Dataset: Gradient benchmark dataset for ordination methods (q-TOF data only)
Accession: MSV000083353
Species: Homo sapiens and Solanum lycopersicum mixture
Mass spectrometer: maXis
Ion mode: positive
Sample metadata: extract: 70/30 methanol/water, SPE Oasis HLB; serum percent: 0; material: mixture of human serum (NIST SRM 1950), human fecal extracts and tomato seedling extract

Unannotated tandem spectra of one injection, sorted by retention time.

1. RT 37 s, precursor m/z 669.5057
Mass;Abundance
659.9771;5.2
623.0362;21.3
622.9948;7.5
622.0290;100.0
621.9367;7.9
602.0275;24.8
582.0151;7.6
540.0045;24.9
538.0109;4.2
519.9987;5.7
477.9825;12.0

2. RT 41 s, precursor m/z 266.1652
Mass;Abundance
223.1161;5.1
222.1135;30.1
202.1034;2.8
194.1206;2.5
177.0544;7.5
174.0842;2.6
165.1018;2.9
165.0531;8.4
164.1112;3.1
163.0363;3.7
152.0584;8.4
146.0355;3.1
145.0305;12.7
137.0604;7.8
136.0603;14.9
135.0453;3.9
129.1396;3.7
124.0471;6.6
123.0777;5.3
123.0436;100.0
122.0707;4.9
120.0814;2.7
119.0449;2.9
117.0298;3.0
114.0936;3.1
112.1136;17.7
89.0412;3.0
84.0821;6.6

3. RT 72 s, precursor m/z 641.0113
Mass;Abundance
641.0071;7.5
637.9903;6.8
603.0230;9.0
602.0181;100.0
597.9537;4.5
582.0177;13.0
561.9987;4.7
540.0179;8.0
538.0357;6.6
521.9890;4.7
518.0007;8.2
485.0324;5.8
455.9849;6.0
339.2246;5.1
280.9747;4.5
228.9768;5.6
207.9447;4.6
130.0900;5.2
127.0342;5.0

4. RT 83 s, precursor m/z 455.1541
Mass;Abundance
240.0723;6.3
239.0690;13.2
215.0706;4.8
199.0731;100.0
179.0847;5.2
107.0506;11.1

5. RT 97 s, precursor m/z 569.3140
Mass;Abundance
569.3158;100.0
387.0811;3.9
240.0308;4.3
172.1180;3.5

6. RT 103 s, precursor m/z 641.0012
Mass;Abundance
639.3490;4.7
638.0185;4.6
637.9706;9.2
622.0363;8.3
603.0342;20.1
602.0222;100.0
599.9579;8.4
582.0148;10.0
577.9547;4.9
542.0125;8.5
540.0054;13.4
538.0208;5.7
517.9983;6.7
455.9939;6.2
455.9396;5.0
446.0760;4.7
415.9711;5.5
393.9688;5.0
331.0840;8.0
293.1795;6.0
290.9021;4.9
222.1099;5.0
150.0914;4.8
123.9991;7.0

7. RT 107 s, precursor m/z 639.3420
Mass;Abundance
639.3417;38.3
637.2908;5.4
637.2559;5.2
622.3392;5.1
621.3331;8.1
603.0428;10.2
602.0252;100.0
601.9375;5.1
582.0114;6.8
581.9611;5.3
562.0061;5.4
540.0083;11.2
518.0148;8.8
457.2796;10.3
440.2557;8.4
439.2677;13.4
383.2009;5.7
343.1678;5.0
294.1899;12.8
293.1863;18.8
293.1482;6.9
291.1713;6.0
263.0579;4.8
223.1122;13.3
222.1134;83.4
219.1515;23.3
165.0503;10.3
150.0880;12.9

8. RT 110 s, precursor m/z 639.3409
Mass;Abundance
639.3393;44.7
622.0337;6.9
621.3186;9.3
603.0226;13.4
602.0228;65.6
601.9224;4.5
582.0187;8.0
538.0052;6.8
518.0090;3.6
512.2806;5.7
458.2796;5.6
457.2837;10.9
457.2376;4.3
440.2669;5.6
439.2636;7.0
401.2071;5.8
393.9804;3.7
339.2207;4.1
294.1834;5.8
293.1849;33.1
291.1714;8.0
235.0376;3.7
223.1144;8.3
222.1121;100.0
220.1532;6.7
219.1503;30.7
191.1594;3.8
150.0935;10.0

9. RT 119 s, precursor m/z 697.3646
Mass;Abundance
697.3583;100.0
623.0490;5.2
622.0259;8.3
331.2245;3.1

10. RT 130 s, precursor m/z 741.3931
Mass;Abundance
741.3873;100.0
622.0219;4.2
359.0358;3.1
116.0025;3.1

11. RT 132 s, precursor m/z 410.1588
Mass;Abundance
410.1603;100.0
393.1581;6.6
393.1026;2.7
392.1499;47.5
392.0959;3.2
375.1426;6.9
374.1394;8.5
374.0827;3.7
357.2297;3.8
340.2108;4.1
339.2207;11.4
323.2263;3.6
322.2130;2.7
307.0977;2.7
302.1045;4.3
285.0995;24.6
281.1417;2.7
273.0993;6.9
272.0927;19.5
259.0804;9.4
255.0798;7.5
254.0797;9.2
243.0850;3.9
150.0610;3.2
136.0784;3.4
111.0436;2.7
109.1029;2.7
82.0661;2.8

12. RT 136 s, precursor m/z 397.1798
Mass;Abundance
397.1777;4.9
373.9655;4.4
352.1751;20.1
351.1700;100.0
339.2245;5.0
337.2006;9.4
286.1264;4.3
269.0915;4.3
266.1073;13.7
248.0984;13.8
247.9328;6.6
231.0686;4.1
199.0851;4.7
191.0885;7.3
190.0863;91.6
182.0482;11.2
164.0694;13.6
163.1087;4.3
162.0968;5.8
144.0825;14.2
133.9694;11.4
132.0836;8.6
131.9749;10.6
131.0698;9.4
118.0659;14.2
115.9600;15.3
110.0753;4.4
91.0553;5.3

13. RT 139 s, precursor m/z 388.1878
Mass;Abundance
388.1901;47.1
371.1687;12.0
370.1732;7.2
354.1514;7.2
353.1548;16.0
296.0800;3.7
259.1013;4.1
233.0914;6.2
223.0941;3.4
221.0919;4.2
215.0799;3.5
208.0983;4.2
192.0755;19.0
191.0697;100.0
173.0591;4.0
166.0532;4.0
163.0740;4.6
150.9721;4.0
149.0266;3.4
144.0430;4.1
137.0662;7.0
137.0234;4.1
134.0676;6.4
133.0643;50.4
122.0707;5.0
120.0489;4.3
107.0484;6.1
105.0721;10.2

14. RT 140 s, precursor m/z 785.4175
Mass;Abundance
785.4149;100.0
698.6919;2.4
357.2269;2.2
333.0871;4.6
332.0840;9.2
331.0801;47.9
331.0341;3.2
283.0940;2.9
274.1173;2.0
252.1207;2.1
241.0480;2.4
126.0565;3.0

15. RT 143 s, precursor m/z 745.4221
Mass;Abundance
745.4166;100.0
743.4043;2.6
705.9914;3.0
664.0512;3.2
622.0546;3.9
602.0186;2.6
437.3581;2.2
297.1196;3.1
271.0998;2.2
244.1255;2.3
188.1154;2.4

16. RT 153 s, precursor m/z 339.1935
Mass;Abundance
259.8684;3.4
256.9538;3.4
246.1226;3.4
217.0714;3.2
215.0963;3.8
182.0817;17.6
172.0509;3.3
165.0706;13.2
164.0712;100.0
137.0770;3.9
136.0767;79.6

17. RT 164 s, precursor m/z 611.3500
Mass;Abundance
609.3047;6.4
608.8338;4.9
608.3318;5.5
567.2910;3.9
488.2635;11.1
487.2705;15.3
486.2582;41.3
472.2669;7.9
471.2694;24.6
470.2663;100.0
459.2095;3.9
437.2351;5.3
370.0779;3.7
367.2161;3.7
349.1994;5.2
347.1827;4.8
346.1832;8.1
345.1820;97.7
344.1735;4.5
343.1697;4.2
253.0936;4.5
223.1168;4.4
180.1080;4.3
166.0896;8.6
155.0673;5.0
152.0690;4.7
142.0854;4.7
133.0869;5.1

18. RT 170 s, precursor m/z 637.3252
Mass;Abundance
637.3214;28.1
634.8526;1.6
634.3334;1.1
633.8556;1.5
622.0240;2.2
602.0225;6.6
518.0049;1.6
513.2437;1.8
512.2386;14.1
471.2633;1.2
470.2634;3.2
469.2580;12.3
468.2503;2.0
425.1418;1.9
346.1828;1.7
345.1753;15.8
344.1729;100.0
344.0779;1.2
343.1634;34.7
330.1465;1.2
285.1647;1.2
271.1352;1.7
217.1174;1.0
177.0566;1.1
90.0490;1.1

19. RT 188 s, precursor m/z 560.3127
Mass;Abundance
560.3120;38.5
558.3794;100.0
557.8094;3.6
557.3037;1.9
523.1896;1.9
481.2654;3.1
407.2024;1.7
399.2050;2.3
376.2415;1.7
337.0940;1.6
319.1146;2.0
316.1533;1.9
287.1572;1.7
277.0982;1.7
270.0192;1.9
259.1169;1.9
223.1499;1.8
221.1347;1.7
203.1316;1.8
181.1055;2.6
177.1102;3.5
169.1233;2.6
166.0877;2.6
165.0895;1.7
155.0716;1.8
133.0841;10.4
117.0631;1.8
93.0722;1.7

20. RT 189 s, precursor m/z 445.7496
Mass;Abundance
445.7477;60.5
430.3335;2.0
427.2855;1.2
400.3479;7.5
399.3443;39.5
398.3422;100.0
398.2513;1.7
396.3220;2.4
380.3277;3.6
372.7184;1.4
294.1060;1.9
292.1121;1.3
287.1999;2.2
233.1304;1.2
230.0467;1.3
202.1088;1.2
201.0062;1.4
194.9957;1.2
185.0183;1.1
183.0700;1.2
166.1574;1.3
159.1129;1.6
145.1033;1.1
143.0824;1.1
127.0352;1.5
110.0732;1.1
98.0978;7.0

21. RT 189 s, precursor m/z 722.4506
Mass;Abundance
722.4462;100.0
720.4206;2.3
720.2927;0.8
705.3985;1.0
701.9544;1.0
464.2699;0.8
402.9684;0.8
398.3452;3.0
373.1801;1.1
339.2179;0.8
337.1534;0.8
287.1475;0.8
284.1198;0.8
206.1221;0.8
201.1295;0.8
199.1861;0.9
199.0968;1.4
195.0640;0.8
195.0206;0.8
180.1012;1.2
177.1141;0.8
147.0439;0.9
133.0848;1.8
129.0690;0.9
114.1051;0.9
111.0497;0.8
103.0580;0.9

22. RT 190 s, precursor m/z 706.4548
Mass;Abundance
706.4517;100.0
704.4354;1.4
560.3934;1.0
453.1773;0.6
431.3286;1.1
430.3310;1.0
398.3471;0.6
385.1346;0.7
380.6996;0.6
371.1236;0.6
326.1251;0.8
260.1245;0.9
258.1089;0.8
229.1480;0.6
229.0396;0.6
225.1147;0.8
207.0672;0.8
155.0686;1.0
123.0784;0.7
101.0709;0.7
84.0455;0.6

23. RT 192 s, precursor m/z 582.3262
Mass;Abundance
582.3242;100.0
580.4103;4.3
579.4243;6.4
579.3787;2.9
561.3953;2.6
560.3951;2.2
558.0039;2.8
475.9875;3.9
458.6748;2.3
399.3472;3.3
398.3405;6.1
311.1077;2.5
306.1461;2.5
283.1689;2.6
251.0790;3.6
229.0505;13.7
228.0419;3.4
224.1311;2.6
221.1339;5.9
213.0133;2.3
208.1455;2.3
207.0589;3.3
178.1008;2.5
177.1121;11.8
177.0701;3.4
133.0849;6.5
121.0881;2.4
98.9784;3.9

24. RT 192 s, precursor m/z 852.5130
Mass;Abundance
852.5098;100.0
850.4935;8.5

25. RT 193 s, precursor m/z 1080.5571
Mass;Abundance
855.5208;2.3
854.5141;13.2
853.5121;45.7
852.5087;100.0

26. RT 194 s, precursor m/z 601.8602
Mass;Abundance
595.3312;13.5
569.3090;13.3
525.2896;13.5
523.2751;10.6
479.2476;10.0
435.2197;20.0
419.2205;15.8
399.3467;10.2
375.1965;10.5
339.2241;14.5
337.2084;14.8
309.1940;18.5
283.1797;15.9
229.0524;10.4
221.1373;43.9
199.0943;12.1
188.1010;10.1
177.1099;100.0
175.1005;13.5
166.0880;22.9
144.0781;35.5
133.0860;99.0
89.0606;32.9

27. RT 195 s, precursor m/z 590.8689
Mass;Abundance
567.2969;7.6
523.2784;5.2
479.2497;4.7
471.2694;10.6
470.2618;48.1
469.2487;22.1
468.2485;100.0
468.1728;9.3
398.3453;9.7
346.1810;6.2
345.1809;77.0
344.1702;20.4
343.1647;38.1
316.1145;10.7
309.1888;4.9
301.1544;7.3
299.1431;5.2
283.1797;7.7
228.0428;5.1
221.1405;14.9
199.0926;4.7
177.1129;52.8
166.0871;5.8
133.0859;54.3
131.0640;5.5
126.0904;10.1
124.0795;6.8
89.0588;15.1

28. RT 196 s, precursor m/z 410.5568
Mass;Abundance
399.3491;6.5
368.1437;8.4
367.1441;100.0
367.0760;5.4
340.2232;5.5
339.2188;11.3
339.1730;3.9
337.2054;4.1
336.0598;3.8
294.1152;7.7
277.0949;9.0
272.0898;4.1
263.1035;4.8
261.1056;9.1
251.0789;8.2
248.1121;4.2
233.0694;10.2
218.0935;5.8
207.0535;7.9
198.0360;3.9
189.0457;5.2
164.0415;4.3
139.0036;4.5
134.9693;5.1
133.0800;3.8
110.0739;3.9

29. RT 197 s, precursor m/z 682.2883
Mass;Abundance
682.2864;5.0
624.2204;2.1
623.2126;6.7
403.1387;2.8
223.0847;1.8
222.0836;11.3
221.0809;100.0
208.0674;3.1
207.0654;32.1
179.0695;10.2
177.0547;4.6
175.0390;2.8
148.0470;1.0
147.0439;9.0
145.0304;1.5
119.0499;1.1

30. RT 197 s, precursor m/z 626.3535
Mass;Abundance
626.3487;100.0
624.3418;1.5
624.0332;17.4
623.8456;3.1
623.3382;2.0
623.0314;56.6
622.0258;1.8
595.3341;1.1
594.3408;2.8
593.3333;6.4
559.0206;1.8
542.0140;2.6
541.0052;6.2
540.0046;1.4
478.9926;2.3
477.9905;1.5
469.2517;3.3
468.2479;11.6
456.9946;1.2
344.1720;5.1
343.1637;1.7
301.1584;1.1
188.1029;1.7
177.1117;3.6
166.0917;1.6
144.0772;1.8
133.0866;3.7
89.0624;1.3

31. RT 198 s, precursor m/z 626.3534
Mass;Abundance
626.3485;100.0
624.3412;2.1
624.0343;24.6
623.8490;3.6
623.3452;3.3
623.0316;72.6
622.0294;4.5
594.3380;3.6
593.3326;9.9
559.0138;2.5
542.0123;2.8
541.0115;9.2
540.0099;2.1
478.9882;3.2
477.9921;2.8
469.2533;6.3
468.2506;17.4
394.9753;1.8
345.1721;2.1
344.1744;7.3
343.1661;3.7
331.9521;1.4
329.1519;1.4
301.1558;1.8
188.1035;1.6
177.1110;3.1
144.0770;1.8
133.0865;5.0

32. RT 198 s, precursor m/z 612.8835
Mass;Abundance
611.2388;7.4
558.0087;12.2
523.2708;7.0
507.2820;8.5
413.8075;6.2
393.1976;6.6
375.1998;7.9
365.1541;9.3
337.2101;6.7
321.1228;6.5
287.1438;14.1
283.1743;18.6
265.1685;6.5
243.1147;7.8
221.1362;16.1
207.0536;9.7
199.1232;11.6
199.0971;14.0
177.1123;73.2
175.0956;6.7
164.0381;7.2
163.0370;6.6
144.0879;7.6
134.0903;9.5
133.0866;100.0
127.0900;7.0
89.0586;25.7
87.0392;6.3

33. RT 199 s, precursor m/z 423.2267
Mass;Abundance
420.2289;8.0
406.1356;6.1
365.1501;8.6
348.1737;5.7
339.2220;8.6
321.1219;7.4
315.1696;5.7
303.1188;7.5
297.1459;18.6
296.1487;68.8
295.1443;100.0
277.0961;28.8
259.0832;8.8
251.0802;24.0
240.1120;5.5
236.1203;13.2
235.1268;15.3
233.0694;27.3
207.0538;19.3
189.0451;7.6
177.1031;5.9
174.0735;9.7
164.0755;5.1
163.0253;10.1
156.0747;6.1
133.0817;6.0
126.0908;7.8
86.0998;5.3

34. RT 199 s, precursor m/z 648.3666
Mass;Abundance
648.3623;100.0
645.8568;9.8
645.3515;20.3
645.2183;5.1
622.0293;5.9
419.2224;4.6
375.1924;4.4
348.1489;4.5
340.2277;4.8
338.1271;5.8
310.2083;5.5
301.0816;4.8
294.1454;7.6
283.1739;6.9
254.1484;5.1
251.0712;5.0
222.1418;5.4
221.1379;6.9
210.1143;4.7
201.1271;5.1
183.1083;4.4
177.1095;20.8
155.0686;6.8
134.0914;6.0
133.0871;16.9
133.0501;6.2
130.0622;4.6
87.0441;7.2

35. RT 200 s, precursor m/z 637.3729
Mass;Abundance
613.3348;9.5
611.3372;7.5
602.0313;21.0
525.2869;10.7
523.2743;10.4
501.9997;6.4
481.2638;8.4
435.2217;6.7
351.0885;21.4
331.1726;7.6
287.1473;9.0
283.1681;9.1
265.1613;8.2
239.1434;7.1
235.0495;6.8
221.1387;29.4
210.1232;6.4
199.0900;11.5
189.0876;6.7
177.1117;83.3
149.0588;7.2
144.0778;8.0
134.0862;12.1
133.0861;100.0
131.0655;7.7
120.0826;10.5
102.0722;6.4
89.0576;34.9

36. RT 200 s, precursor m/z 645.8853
Mass;Abundance
644.0145;19.0
613.3533;9.0
523.2809;12.1
481.2581;10.4
437.2433;11.7
419.2312;11.9
331.1724;12.4
309.1821;9.8
287.1403;9.0
283.1778;10.4
265.1685;10.8
239.1472;9.5
221.1376;45.8
210.1173;10.7
188.1027;27.2
177.1124;68.8
175.0958;11.2
166.0909;29.4
144.0782;57.3
133.0854;100.0
131.0679;9.0
89.0614;30.2

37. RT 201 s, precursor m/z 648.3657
Mass;Abundance
648.3618;100.0
646.3611;1.9
645.8547;3.1
645.3539;2.8
221.1360;0.9
210.1190;0.8
188.1029;0.9
177.1109;3.0
166.0887;0.9
144.0778;1.8
133.0860;3.0
89.0612;1.1

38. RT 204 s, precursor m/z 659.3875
Mass;Abundance
657.3639;7.0
613.3503;3.6
611.3266;5.2
602.0172;3.8
569.3132;4.1
551.2936;5.0
523.2720;4.4
507.2721;4.2
481.2565;4.0
479.2442;5.2
391.1922;4.5
375.1980;4.0
331.1725;5.5
287.1430;4.4
283.1775;4.7
265.1651;7.1
243.1243;4.6
221.1394;22.5
199.0918;4.4
188.1020;6.5
178.1185;4.5
177.1131;77.2
144.0774;14.4
134.0901;6.6
133.0863;100.0
124.0812;4.9
117.0915;3.6
89.0611;17.7

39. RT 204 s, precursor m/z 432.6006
Mass;Abundance
430.3313;100.0
430.2446;1.2
412.3203;2.0
306.0753;1.3
274.2265;2.0
273.2220;4.0
256.2147;1.1
255.2105;4.8
187.1497;1.1
161.1343;6.9
159.1167;1.2
156.1026;3.5
147.1176;2.3
145.1020;1.4
140.1067;2.1
133.0867;5.7
129.0716;2.3
128.0710;24.3
121.0653;1.2
110.0608;1.3
107.0856;1.1
100.0750;2.2
89.0610;1.9

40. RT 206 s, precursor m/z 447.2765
Mass;Abundance
432.3369;3.7
431.3344;28.9
430.3309;100.0
412.3201;1.1
324.1475;1.0
274.2242;1.2
273.2216;4.4
255.2096;4.7
177.1130;2.2
162.1383;1.0
161.1330;4.2
156.1035;1.9
147.1174;1.6
140.1064;1.0
133.0866;6.2
128.0707;17.2
102.0680;1.1
100.0775;2.4
89.0601;4.4

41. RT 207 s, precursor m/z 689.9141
Mass;Abundance
602.0266;8.2
569.3195;8.9
551.3077;6.3
540.0127;8.6
525.2903;5.5
331.1739;9.0
283.1707;8.5
265.1651;7.9
232.1288;8.7
221.1381;33.9
210.1151;14.2
188.1041;22.4
178.1154;6.5
177.1117;63.3
175.0976;8.6
166.0903;20.0
144.0781;58.1
134.0900;6.2
133.0860;100.0
89.0616;30.5

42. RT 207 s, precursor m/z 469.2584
Mass;Abundance
469.2578;36.0
467.2527;27.5
409.1722;22.0
365.1457;20.5
321.1208;37.2
303.1093;21.7
277.0963;88.2
262.1270;19.6
251.0782;92.0
243.1192;20.7
233.0677;66.6
222.1133;35.5
221.1417;24.9
218.1062;23.1
207.0548;100.0
189.0430;62.8
182.0616;21.1
181.0377;32.2
177.1118;41.2
177.0874;16.3
163.0261;43.7
147.0436;48.9
133.0872;66.7
131.0724;16.7
89.0611;30.1

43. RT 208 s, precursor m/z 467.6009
Mass;Abundance
453.2100;19.3
437.2320;27.4
409.1720;21.5
393.2126;24.4
321.1208;28.3
293.1846;19.7
277.0952;97.9
251.0817;79.0
243.1203;23.6
240.1191;33.3
233.0726;81.2
222.1124;62.4
221.1340;18.6
219.1480;17.2
218.0982;17.8
207.0554;50.9
196.0813;26.7
189.0431;52.6
182.0551;22.5
181.0389;24.9
178.1154;16.8
177.1128;92.3
174.0730;23.6
147.0432;87.5
133.0870;100.0
123.0450;16.8
89.0579;27.0

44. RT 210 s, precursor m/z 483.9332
Mass;Abundance
483.9289;100.0
482.2582;63.0
481.9226;65.3
321.1185;12.6
277.0944;37.6
262.1270;13.4
251.0796;55.6
240.1103;11.3
233.0684;31.3
221.1378;12.7
218.0978;16.0
207.0528;42.2
196.0889;30.3
189.0439;20.0
188.1056;13.1
177.1117;49.3
144.0774;13.0
138.0350;12.0
133.0854;44.6
89.0616;18.8

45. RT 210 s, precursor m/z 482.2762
Mass;Abundance
409.1833;22.5
321.1209;45.5
303.1098;33.5
277.0973;82.5
262.1241;26.9
251.0781;93.8
240.1129;45.8
233.0707;71.9
222.1142;48.9
221.1403;46.0
218.0982;45.0
207.0539;63.7
196.0826;50.0
189.0436;34.0
188.1037;30.9
177.1116;100.0
177.0535;26.4
174.0730;49.5
166.0886;24.6
152.0613;22.1
144.0803;49.5
138.0329;42.5
133.0872;85.2
89.0608;60.8

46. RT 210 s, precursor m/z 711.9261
Mass;Abundance
699.3617;6.3
568.2997;7.2
567.2946;10.8
391.1966;7.4
331.1665;11.7
287.1459;8.1
283.1731;7.3
254.1421;7.2
251.0864;8.2
243.1202;9.1
232.1249;7.4
221.1400;26.3
210.1155;13.8
207.0663;8.0
188.1043;21.7
178.1163;10.3
177.1134;94.1
166.0886;27.9
144.0781;30.8
134.0903;6.1
133.0860;100.0
120.0801;10.4
102.0698;7.5
89.0610;41.9

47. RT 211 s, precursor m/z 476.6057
Mass;Abundance
437.2365;7.7
436.2236;5.9
419.2251;11.1
393.2100;7.2
375.2064;8.3
321.1181;6.4
283.1831;6.0
277.0938;16.4
251.0827;9.0
233.0689;6.1
225.0660;5.9
221.1400;18.1
218.1009;6.5
217.0831;6.7
208.0565;6.8
207.0530;15.5
199.1003;8.0
189.0432;9.4
178.1129;8.3
177.1119;57.1
152.0585;13.3
144.0828;5.8
139.0531;11.0
133.0867;100.0
131.0688;12.3
124.0796;8.4
89.0616;42.9
87.0462;6.2

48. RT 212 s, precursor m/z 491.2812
Mass;Abundance
481.2609;15.5
479.2465;9.9
473.3446;23.6
472.3402;76.9
463.2507;9.0
437.2382;13.0
435.2146;10.7
393.2095;9.2
391.1918;12.1
287.1419;9.5
283.1711;9.1
277.0931;17.8
251.0794;16.9
240.1115;10.7
233.0664;10.2
221.1381;29.2
207.0550;14.5
199.0938;11.7
196.0856;14.0
177.1118;78.1
174.0728;16.5
166.0885;12.7
152.0588;15.2
144.0759;17.3
133.0856;100.0
131.0691;12.2
89.0610;34.5

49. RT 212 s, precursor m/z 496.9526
Mass;Abundance
365.1469;21.9
303.1120;22.5
277.0955;79.5
251.0793;58.9
240.1152;27.4
233.0703;48.0
221.1389;32.9
218.0987;46.8
207.0538;38.8
196.0862;33.6
189.0428;21.4
188.1014;32.0
177.1120;86.2
174.0730;28.3
166.0894;30.4
144.0771;44.5
138.0327;28.1
133.0869;100.0
89.0614;30.3

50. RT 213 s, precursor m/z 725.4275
Mass;Abundance
702.3924;4.8
699.3999;3.5
683.3739;5.0
567.2939;3.8
525.2852;4.9
507.2738;5.5
479.2468;3.6
437.2394;4.4
434.0881;5.6
309.1907;6.2
283.1757;9.0
265.1628;5.7
243.1216;4.1
222.1455;3.5
221.1379;20.5
210.1144;5.4
199.0948;5.8
188.1058;5.9
178.1181;8.1
177.1120;67.5
144.0760;7.5
134.0878;4.6
133.0860;100.0
131.0690;11.2
117.0945;4.2
102.0693;5.1
89.0605;23.2
87.0430;7.2

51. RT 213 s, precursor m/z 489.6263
Mass;Abundance
481.2656;8.0
473.3463;7.8
472.3428;28.5
437.2417;8.6
391.1958;5.8
375.1950;5.1
331.1736;5.1
287.1524;4.4
283.1716;5.6
277.0957;5.4
221.1350;11.6
207.0532;6.7
199.0932;7.0
196.0865;7.2
177.1125;59.2
175.0970;8.2
174.0722;11.3
155.0878;4.6
152.0649;5.9
142.0892;5.7
139.0502;4.8
134.0905;7.9
133.0859;100.0
131.0743;8.5
117.0922;6.7
102.0669;20.9
89.0609;28.8
87.0454;22.1
